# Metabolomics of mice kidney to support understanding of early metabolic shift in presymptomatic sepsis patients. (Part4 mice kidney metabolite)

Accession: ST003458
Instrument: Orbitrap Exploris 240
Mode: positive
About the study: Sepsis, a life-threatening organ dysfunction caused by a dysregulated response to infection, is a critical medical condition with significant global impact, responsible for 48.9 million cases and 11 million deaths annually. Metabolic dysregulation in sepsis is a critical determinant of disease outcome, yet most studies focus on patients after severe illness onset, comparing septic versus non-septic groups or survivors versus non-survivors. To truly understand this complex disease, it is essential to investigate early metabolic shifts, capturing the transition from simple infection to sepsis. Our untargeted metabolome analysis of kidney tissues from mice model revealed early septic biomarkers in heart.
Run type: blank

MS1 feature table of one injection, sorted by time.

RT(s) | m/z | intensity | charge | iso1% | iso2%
590 | 282.204 | 9.0e4 | - | - | -
590 | 300.290 | 8.1e4 | - | - | -
590 | 207.174 | 6.4e4 | - | - | -
590 | 135.102 | 6.1e4 | - | - | -
591 | 299.222 | 1.2e5 | - | - | -
591 | 240.232 | 1.1e5 | - | - | -
591 | 513.322 | 9.2e4 | - | - | -
591 | 143.107 | 7.7e4 | - | - | -
591 | 495.224 | 7.4e4 | - | - | -
592 | 214.217 | 2.4e5 | - | - | -
592 | 383.141 | 2.0e5 | - | - | -
592 | 339.214 | 1.2e5 | - | - | -
592 | 158.964 | 6.7e4 | - | - | -
592 | 142.086 | 6.2e4 | - | - | -
592 | 278.246 | 6.1e4 | - | - | -
592 | 365.303 | 7.9e4 | - | - | -
593 | 301.238 | 1.6e5 | - | - | -
593 | 189.112 | 1.1e5 | - | - | -
593 | 469.329 | 5.5e4 | - | - | -
594 | 380.337 | 6.3e4 | - | - | -
594 | 355.246 | 1.2e5 | - | - | -
594 | 276.290 | 1.2e5 | - | - | -
594 | 556.442 | 8.1e4 | - | - | -
594 | 233.190 | 7.2e4 | - | - | -
594 | 601.374 | 7.0e4 | - | - | -
594 | 80.948 | 6.8e4 | - | - | -
594 | 229.143 | 6.0e4 | - | - | -
595 | 289.237 | 1.9e5 | - | - | -
595 | 311.219 | 1.4e5 | - | - | -
595 | 513.387 | 1.4e5 | 2 | 58 | -
595 | 380.301 | 8.0e4 | - | - | -
595 | 295.226 | 7.6e4 | - | - | -
595 | 315.253 | 7.1e4 | - | - | -
595 | 427.378 | 6.8e4 | - | - | -
595 | 197.117 | 6.8e4 | - | - | -
595 | 659.480 | 6.4e4 | - | - | -
595 | 119.085 | 6.0e4 | - | - | -
595 | 628.384 | 5.7e4 | - | - | -
596 | 571.931 | 1.7e5 | - | - | -
596 | 593.598 | 1.0e5 | - | - | -
596 | 513.322 | 8.5e4 | - | - | -
596 | 285.298 | 7.4e4 | - | - | -
596 | 293.209 | 6.4e4 | - | - | -
596 | 187.133 | 6.2e4 | - | - | -
596 | 241.142 | 6.2e4 | - | - | -
596 | 447.283 | 5.5e4 | - | - | -
596 | 127.112 | 1.5e5 | - | - | -
596 | 327.078 | 8.6e4 | - | - | -
596 | 291.195 | 8.6e4 | - | - | -
596 | 450.306 | 8.1e4 | - | - | -
596 | 103.075 | 7.3e4 | - | - | -
596 | 197.154 | 5.8e4 | - | - | -
596 | 175.036 | 5.4e4 | - | - | -
597 | 356.352 | 1.5e5 | - | - | -
597 | 614.448 | 1.3e5 | - | - | -
597 | 455.262 | 9.2e4 | - | - | -
597 | 333.264 | 8.9e4 | - | - | -
597 | 256.300 | 6.4e4 | - | - | -
598 | 285.242 | 2.9e5 | - | - | -
598 | 329.211 | 2.0e5 | - | - | -
598 | 243.195 | 1.6e5 | - | - | -
598 | 237.221 | 8.4e4 | - | - | -
598 | 571.429 | 2.6e5 | 1 | 29 | -
598 | 570.422 | 1.6e5 | - | - | -
598 | 242.284 | 6.8e4 | - | - | -
598 | 670.233 | 6.3e4 | - | - | -
598 | 265.216 | 6.1e4 | - | - | -
598 | 355.286 | 5.6e4 | - | - | -
599 | 371.101 | 4.4e5 | 1 | 32 | -
599 | 297.082 | 4.1e5 | - | - | -
599 | 526.395 | 1.7e5 | 1 | 47 | -
599 | 482.369 | 1.3e5 | - | - | -
599 | 548.452 | 6.1e4 | - | - | -
600 | 480.157 | 4.1e5 | 1 | 44 | 26
600 | 445.120 | 3.4e5 | 1 | 47 | -
600 | 223.064 | 3.0e5 | - | - | -
600 | 167.055 | 2.1e5 | - | - | -
600 | 438.343 | 1.2e5 | - | - | -
600 | 332.292 | 6.5e4 | - | - | -
600 | 87.077 | 2.7e5 | - | - | -
600 | 358.241 | 1.5e5 | - | - | -
600 | 359.243 | 9.9e4 | - | - | -
600 | 366.373 | 5.7e4 | - | - | -
600 | 144.102 | 5.6e4 | - | - | -
600 | 528.768 | 5.4e4 | - | - | -
601 | 503.822 | 4.6e5 | - | - | -
601 | 294.920 | 4.3e5 | - | - | -
601 | 507.793 | 1.8e5 | - | - | -
601 | 149.961 | 1.7e5 | - | - | -
601 | 467.875 | 9.4e4 | - | - | -
601 | 261.242 | 9.1e4 | - | - | -
601 | 136.990 | 7.2e4 | - | - | -
601 | 481.817 | 6.8e4 | - | - | -
601 | 150.112 | 6.5e4 | - | - | -
601 | 439.379 | 6.1e4 | - | - | -
602 | 315.134 | 6.7e4 | - | - | -
602 | 367.252 | 2.0e5 | - | - | -
602 | 549.918 | 1.2e5 | - | - | -
602 | 631.393 | 9.3e4 | - | - | -
602 | 325.235 | 8.6e4 | - | - | -
602 | 193.159 | 8.0e4 | - | - | -
602 | 113.096 | 6.2e4 | - | - | -
602 | 158.964 | 5.8e4 | - | - | -
603 | 353.230 | 4.0e5 | 1 | 21 | -
603 | 294.240 | 3.5e5 | - | - | -
603 | 400.342 | 1.3e5 | - | - | -
603 | 491.374 | 1.1e5 | - | - | -
603 | 210.110 | 8.7e4 | - | - | -
603 | 215.070 | 8.3e4 | - | - | -
603 | 579.362 | 7.4e4 | - | - | -
603 | 672.411 | 6.7e4 | - | - | -
603 | 244.227 | 6.3e4 | - | - | -
603 | 336.311 | 5.2e4 | - | - | -
604 | 309.240 | 1.3e5 | - | - | -
604 | 237.185 | 7.7e4 | - | - | -
604 | 365.303 | 7.6e4 | - | - | -
604 | 141.001 | 6.0e4 | - | - | -
604 | 398.233 | 1.0e5 | - | - | -
604 | 319.284 | 7.4e4 | - | - | -
604 | 106.086 | 5.6e4 | - | - | -
605 | 649.304 | 8.1e4 | - | - | -
605 | 98.079 | 7.6e4 | - | - | -
605 | 131.070 | 7.5e4 | - | - | -
605 | 143.107 | 6.2e4 | - | - | -
605 | 609.881 | 8.2e4 | - | - | -
605 | 207.159 | 7.1e4 | - | - | -
605 | 350.947 | 6.8e4 | - | - | -
606 | 143.070 | 7.0e4 | - | - | -
606 | 197.154 | 6.0e4 | - | - | -
606 | 133.960 | 5.5e4 | - | - | -
607 | 348.275 | 9.5e4 | - | - | -
607 | 783.573 | 7.4e4 | - | - | -
607 | 350.327 | 7.0e4 | - | - | -
608 | 360.363 | 1.8e5 | - | - | -
608 | 564.359 | 7.4e4 | - | - | -
608 | 420.319 | 6.8e4 | - | - | -
608 | 154.123 | 6.7e4 | - | - | -
608 | 225.110 | 5.8e4 | - | - | -
608 | 103.050 | 5.7e4 | - | - | -
608 | 215.164 | 5.4e4 | - | - | -
608 | 549.416 | 2.1e5 | - | - | -
608 | 469.295 | 8.1e4 | - | - | -
608 | 246.863 | 7.7e4 | - | - | -
608 | 193.122 | 6.9e4 | - | - | -
608 | 144.983 | 6.1e4 | - | - | -
608 | 331.889 | 5.1e4 | - | - | -
609 | 299.162 | 6.0e4 | - | - | -
609 | 422.311 | 5.2e4 | - | - | -
609 | 250.214 | 1.6e5 | - | - | -
609 | 239.200 | 8.4e4 | - | - | -
609 | 495.224 | 7.5e4 | - | - | -
609 | 134.959 | 7.3e4 | - | - | -
609 | 168.102 | 6.7e4 | - | - | -
609 | 326.147 | 6.3e4 | - | - | -
610 | 289.274 | 7.9e4 | - | - | -
610 | 139.075 | 7.0e4 | - | - | -
610 | 499.816 | 6.6e4 | - | - | -
610 | 332.291 | 6.4e4 | - | - | -
610 | 193.970 | 5.9e4 | - | - | -
610 | 427.378 | 5.6e4 | - | - | -
610 | 394.352 | 5.2e4 | - | - | -
611 | 267.157 | 5.6e4 | - | - | -
611 | 684.204 | 5.4e4 | - | - | -
611 | 672.412 | 5.0e4 | - | - | -
611 | 321.240 | 1.4e5 | - | - | -
611 | 593.598 | 8.1e4 | - | - | -
611 | 249.206 | 7.9e4 | - | - | -
611 | 593.443 | 7.8e4 | - | - | -
611 | 630.479 | 7.5e4 | - | - | -
611 | 469.329 | 7.2e4 | - | - | -
611 | 187.096 | 7.0e4 | - | - | -
611 | 233.175 | 6.7e4 | - | - | -
611 | 70.073 | 6.6e4 | - | - | -
611 | 440.268 | 6.5e4 | - | - | -
611 | 551.346 | 6.5e4 | - | - | -
611 | 150.112 | 5.6e4 | - | - | -
612 | 223.206 | 6.2e4 | - | - | -
613 | 586.453 | 1.1e5 | - | - | -
613 | 601.374 | 8.5e4 | - | - | -
613 | 511.327 | 8.1e4 | - | - | -
613 | 185.154 | 7.4e4 | - | - | -
613 | 320.316 | 1.3e5 | - | - | -
613 | 303.289 | 1.3e5 | - | - | -
613 | 542.426 | 9.6e4 | - | - | -
613 | 387.322 | 8.7e4 | - | - | -
613 | 318.264 | 7.1e4 | - | - | -
613 | 114.055 | 6.2e4 | - | - | -
613 | 358.241 | 6.2e4 | - | - | -
613 | 455.288 | 5.8e4 | - | - | -
614 | 653.407 | 8.5e4 | - | - | -
615 | 498.400 | 1.0e5 | - | - | -
615 | 557.349 | 9.8e4 | - | - | -
615 | 85.101 | 8.3e4 | - | - | -
615 | 278.269 | 8.2e4 | - | - | -
615 | 283.225 | 8.2e4 | - | - | -
615 | 158.964 | 6.7e4 | - | - | -
615 | 294.241 | 6.3e4 | - | - | -
615 | 129.048 | 5.9e4 | - | - | -
615 | 335.279 | 6.9e4 | - | - | -
615 | 143.070 | 6.8e4 | - | - | -
